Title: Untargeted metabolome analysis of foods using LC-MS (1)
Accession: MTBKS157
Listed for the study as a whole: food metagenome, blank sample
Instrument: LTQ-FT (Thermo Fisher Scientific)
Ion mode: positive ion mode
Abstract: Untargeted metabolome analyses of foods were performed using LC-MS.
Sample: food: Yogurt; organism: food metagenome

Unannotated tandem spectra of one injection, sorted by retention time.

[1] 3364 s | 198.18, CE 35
66.940 124
70.092 162
70.924 118
72.085 83
80.968 337
82.944 600
92.951 276
95.105 55
96.874 999
99.906 224
107.071 407
108.939 133
111.142 364
114.057 159
120.927 488
124.101 66
125.007 459
139.096 116
157.161 65
170.142 181
180.103 950
181.158 307

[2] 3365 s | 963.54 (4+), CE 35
898.864 175
900.371 496
906.106 128
919.450 286
926.774 173
934.122 999
938.960 127
977.663 135
984.758 139
1036.812 181
1137.340 748
1152.047 235
1207.224 996
1208.104 133
1857.385 226
1883.700 142
1898.152 175
1928.319 130
1952.108 164
1967.036 387
1976.691 419
1987.703 195

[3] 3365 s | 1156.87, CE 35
484.184 141
529.121 284
682.339 137
846.872 98
892.307 999
933.005 307
979.074 265
1007.778 714
1021.089 407
1059.557 711
1087.510 817
1098.146 258
1103.394 720
1128.663 311
1134.136 632
1135.247 226
1137.812 573

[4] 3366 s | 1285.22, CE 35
389.451 169
651.273 325
712.222 173
737.665 172
747.675 335
765.183 214
864.515 191
898.943 455
1094.783 170
1152.051 441
1154.097 226
1196.099 999
1196.867 288
1198.950 320
1204.074 351
1229.664 915
1240.359 411
1243.764 260
1245.817 533
1255.238 285
1258.427 392
1262.725 986

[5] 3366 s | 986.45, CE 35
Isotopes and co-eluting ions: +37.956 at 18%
594.561 192
622.556 107
675.309 174
682.614 356
725.477 97
736.355 111
766.641 86
830.330 869
835.194 162
841.430 75
899.769 124
900.617 492
906.594 274
911.076 696
913.574 103
918.213 439
941.818 112
949.350 252
950.673 222
965.769 999
966.653 183
969.325 901

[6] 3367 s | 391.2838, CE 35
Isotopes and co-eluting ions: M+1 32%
149.077 999
150.077 513
165.007 82
166.987 150
193.205 74
199.098 100
255.198 130
261.239 630
263.255 66
279.734 494
283.344 119
288.293 102
293.194 75
329.108 127
343.072 452
346.067 84
356.933 150
361.252 173
374.282 587
375.126 324
380.256 145
383.129 117

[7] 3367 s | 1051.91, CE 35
378.361 251
731.201 554
774.095 906
1007.103 141
1007.772 399
1032.268 999
1033.269 865
1034.047 791

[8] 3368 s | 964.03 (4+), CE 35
899.897 86
900.552 261
919.623 226
934.154 227
984.793 177
1037.077 238
1095.707 98
1132.042 105
1137.486 563
1195.693 155
1207.631 848
1208.512 82
1921.082 155
1958.022 999
1962.232 86
1986.916 407
1989.605 105
1990.533 172
1991.298 171
1993.406 210
1995.869 592
1996.582 97

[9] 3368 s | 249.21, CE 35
100.941 35
114.931 264
132.922 39
171.838 40
172.988 999
174.978 82
190.790 50
193.052 23
203.171 28
213.111 21
221.058 23
231.115 156
231.845 26

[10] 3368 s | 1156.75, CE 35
615.980 243
682.300 188
829.541 258
847.703 147
860.352 133
879.253 116
987.780 155
997.226 696
1113.162 231
1121.656 474
1134.233 999
1138.611 181

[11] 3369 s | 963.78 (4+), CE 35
797.596 98
900.540 94
934.299 408
985.073 215
1005.937 87
1036.924 113
1207.312 150
1245.252 74
1842.348 77
1855.413 126
1876.206 123
1906.035 999
1914.605 144
1932.867 580
1960.352 337
1967.636 295
1972.470 109
1976.922 143
1979.311 140
1991.196 117
1997.024 644
1999.868 69

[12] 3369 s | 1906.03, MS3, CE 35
1702.352 27
1785.583 72
1813.287 62
1832.574 34
1853.869 51
1884.293 136
1887.496 412
1888.187 39
1890.176 21
1895.490 999
1896.891 115
1899.850 122
